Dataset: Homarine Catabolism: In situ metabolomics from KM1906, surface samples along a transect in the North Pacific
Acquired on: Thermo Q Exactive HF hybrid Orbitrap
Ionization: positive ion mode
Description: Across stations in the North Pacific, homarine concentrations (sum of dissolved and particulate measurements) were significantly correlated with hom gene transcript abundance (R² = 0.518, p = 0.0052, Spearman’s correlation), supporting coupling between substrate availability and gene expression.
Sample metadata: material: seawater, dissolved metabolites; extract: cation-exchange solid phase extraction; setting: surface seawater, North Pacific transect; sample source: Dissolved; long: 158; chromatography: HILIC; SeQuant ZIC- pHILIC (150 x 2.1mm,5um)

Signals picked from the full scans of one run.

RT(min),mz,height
19.64,139.112,1.6e4
19.66,370.983,3.4e4
19.66,239.932,2.6e4
19.66,218.985,2.5e4
19.66,191.128,1.6e4
19.67,375.938,7.9e4
19.67,120.973,7.4e4
19.67,256.984,2.9e4
19.67,492.325,2.6e4
19.67,139.076,1.7e4
19.69,234.077,6.9e4
19.69,217.950,2.8e4
19.69,280.984,2.4e4
19.69,316.189,1.9e4
19.69,151.097,1.7e4
19.70,496.872,2.4e4
19.70,140.127,1.7e4
19.70,300.977,1.6e4
19.72,73.077,1.7e4
19.72,376.938,1.6e4
19.74,122.097,2.2e4
19.74,213.078,2.2e4
19.74,380.859,2.1e4
19.74,171.102,1.8e4
19.74,178.123,1.6e4
19.75,220.926,9.4e4
19.75,273.961,3.2e4
19.75,373.946,3.0e4
19.75,130.933,1.7e4
19.75,113.060,1.6e4
19.77,362.929,1.8e4
19.77,143.049,1.7e4
19.77,112.087,1.6e4
19.78,279.903,1.6e4
19.78,108.056,1.6e4
19.81,77.039,3.6e4
19.81,143.107,1.6e4
19.83,157.029,4.2e4
19.83,111.040,2.0e4
19.83,128.144,1.9e4
19.83,87.067,1.8e4
19.83,183.102,1.7e4
19.83,375.904,1.6e4
19.83,182.165,1.6e4
19.83,84.045,1.6e4
19.84,333.056,2.5e4
19.84,304.937,2.5e4
19.84,379.901,1.7e4
19.84,479.863,1.7e4
19.88,159.065,1.9e4
19.89,212.165,1.7e4
19.89,101.035,1.7e4
19.89,195.975,1.6e4
19.89,171.102,1.6e4
19.91,186.186,2.2e4
19.91,314.887,2.0e4
19.92,141.051,7.5e4
19.92,230.140,2.1e4
19.92,207.018,1.8e4
19.94,186.953,3.8e4
19.94,227.555,1.7e4
19.97,166.050,1.8e4
19.97,111.081,1.7e4
19.97,115.076,1.6e4
19.99,300.885,6.0e4
19.99,479.864,1.7e4
20.00,198.950,2.1e4
20.03,139.988,3.0e4
20.03,200.968,2.5e4
20.03,163.033,2.0e4
20.03,457.880,2.0e4
20.03,108.081,1.8e4
20.03,464.883,1.6e4
20.05,315.921,3.3e4
20.05,258.917,1.6e4
20.05,204.923,1.6e4
20.08,103.087,3.0e4
20.08,158.118,1.6e4
20.10,356.280,1.8e4
20.11,233.968,2.3e4
20.11,159.158,1.6e4
20.14,411.057,1.8e4
20.16,274.994,2.4e4
20.17,141.051,7.1e4
20.17,378.901,5.6e4
20.17,185.117,2.1e4
20.21,279.903,2.0e4
20.21,462.148,1.9e4
20.21,159.149,1.8e4
20.22,340.268,2.3e4
20.22,110.061,1.7e4
20.24,179.011,1.9e4
20.24,338.870,1.7e4
20.25,77.039,4.2e4
20.25,469.939,1.7e4
20.25,140.107,1.6e4
20.27,210.930,2.1e4
20.27,182.165,1.6e4
20.28,452.882,9.7e4
20.28,164.971,2.0e4
